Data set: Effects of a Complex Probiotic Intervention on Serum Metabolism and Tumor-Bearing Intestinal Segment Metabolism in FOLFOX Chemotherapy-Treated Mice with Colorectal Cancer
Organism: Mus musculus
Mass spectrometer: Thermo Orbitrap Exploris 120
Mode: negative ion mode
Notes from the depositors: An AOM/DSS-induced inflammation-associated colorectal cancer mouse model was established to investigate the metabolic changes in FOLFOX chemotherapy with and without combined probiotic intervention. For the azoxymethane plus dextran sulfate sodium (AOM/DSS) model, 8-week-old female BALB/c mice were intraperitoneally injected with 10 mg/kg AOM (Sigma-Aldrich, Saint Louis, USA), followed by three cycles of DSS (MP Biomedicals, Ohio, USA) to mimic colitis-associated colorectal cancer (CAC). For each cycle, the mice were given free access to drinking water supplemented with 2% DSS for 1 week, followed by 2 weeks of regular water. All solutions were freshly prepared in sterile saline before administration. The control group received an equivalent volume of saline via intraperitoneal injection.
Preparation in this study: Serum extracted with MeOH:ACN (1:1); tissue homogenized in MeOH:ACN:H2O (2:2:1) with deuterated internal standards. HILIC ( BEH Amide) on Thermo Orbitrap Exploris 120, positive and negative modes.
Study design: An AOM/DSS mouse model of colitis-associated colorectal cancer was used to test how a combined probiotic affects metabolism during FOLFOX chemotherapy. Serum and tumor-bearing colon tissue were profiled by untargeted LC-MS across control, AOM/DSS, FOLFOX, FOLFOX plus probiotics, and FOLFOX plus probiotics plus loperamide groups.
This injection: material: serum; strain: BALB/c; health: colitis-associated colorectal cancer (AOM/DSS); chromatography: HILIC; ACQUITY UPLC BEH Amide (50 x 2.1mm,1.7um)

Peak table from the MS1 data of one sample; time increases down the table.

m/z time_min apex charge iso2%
154.947 5.13 7.8e4 - -
82.954 5.15 8.9e4 - -
242.872 5.15 5.5e4 - -
126.905 5.15 5.2e4 - -
162.893 5.15 2.2e4 - -
194.916 5.15 2.1e4 - -
313.930 5.16 1.7e6 - -
391.907 5.16 4.3e5 1 -
314.929 5.16 3.1e5 - -
236.952 5.16 3.1e5 1 -
372.970 5.16 1.3e5 - -
469.884 5.16 6.0e4 - -
288.908 5.16 2.3e4 - -
275.879 5.16 2.0e4 - -
232.924 5.17 3.8e5 - -
315.926 5.17 1.6e5 - -
284.919 5.17 8.5e4 1 -
174.954 5.17 6.7e4 - -
236.869 5.17 5.2e4 - -
234.921 5.17 4.3e4 - -
117.928 5.17 3.5e4 - -
315.847 5.17 2.2e4 - -
272.882 5.18 1.4e6 - -
172.957 5.18 8.9e5 - -
195.905 5.18 6.0e5 1 4
88.988 5.18 4.5e5 - -
116.928 5.18 3.0e5 - -
273.882 5.18 2.9e5 - -
192.911 5.18 2.1e5 - -
232.978 5.18 1.2e5 - -
310.901 5.18 9.6e4 1 12
173.957 5.18 9.0e4 - -
238.869 5.18 8.6e4 - -
234.871 5.18 7.7e4 - -
312.855 5.18 7.1e4 - -
233.923 5.18 6.2e4 1 -
210.931 5.18 5.8e4 - -
310.854 5.18 5.3e4 - -
239.870 5.18 4.8e4 - -
256.960 5.18 4.7e4 - -
306.856 5.18 4.6e4 - -
370.868 5.18 4.4e4 - -
311.855 5.18 3.6e4 - -
384.833 5.18 3.1e4 - -
308.854 5.18 3.1e4 - -
304.927 5.18 3.1e4 - -
314.857 5.18 2.9e4 - -
292.945 5.18 2.9e4 - -
293.890 5.18 2.7e4 - -
348.933 5.18 2.2e4 - -
350.859 5.20 3.2e5 1 14
196.903 5.20 1.9e5 - -
292.890 5.20 1.4e5 - -
274.879 5.20 1.3e5 - -
240.870 5.20 1.3e5 - -
227.101 5.20 9.5e4 - -
237.870 5.20 8.0e4 - -
270.888 5.20 8.0e4 - -
393.903 5.20 6.9e4 1 -
176.894 5.20 5.6e4 - -
309.855 5.20 5.6e4 - -
84.951 5.20 4.6e4 - -
388.831 5.20 3.9e4 - -
387.832 5.20 3.7e4 - -
178.983 5.20 3.6e4 - -
318.847 5.20 3.4e4 - -
450.947 5.20 2.8e4 - -
316.925 5.20 2.6e4 - -
156.001 5.20 2.6e4 - -
389.832 5.20 2.5e4 - -
338.895 5.20 2.3e4 - -
316.846 5.20 2.3e4 - -
429.836 5.20 2.2e4 - -
373.970 5.20 2.2e4 - -
294.888 5.20 2.2e4 - -
374.895 5.20 2.1e4 - -
396.864 5.21 2.6e4 - -
392.834 5.22 2.2e4 - -
196.994 5.24 1.2e5 - -
428.837 5.25 6.5e4 - -
390.832 5.25 5.2e4 - -
208.934 5.26 1.3e5 - -
444.903 5.26 4.9e4 - -
256.919 5.26 4.6e4 - -
334.896 5.26 4.5e4 - -
286.910 5.26 3.9e4 1 -
386.831 5.26 2.1e4 - -
141.016 5.28 5.8e5 - -
336.898 5.30 1.4e5 - -
254.960 5.32 3.4e4 - -
337.897 5.33 3.2e4 - -
254.881 5.44 2.5e4 - -
440.884 5.45 2.5e4 - -
360.933 5.45 2.3e4 - -
516.877 5.45 2.1e4 - -
94.980 5.48 1.0e5 - -
538.860 5.51 2.9e4 - -
143.991 5.52 7.2e4 - -
434.874 5.52 3.6e4 1 24
252.883 5.52 2.4e4 - -
418.902 5.57 6.4e4 - -
456.856 5.57 3.0e4 1 -
116.928 5.66 1.2e5 - -
283.256 5.82 2.7e4 - -
116.928 5.93 3.1e5 - -
119.017 5.97 4.2e5 - -
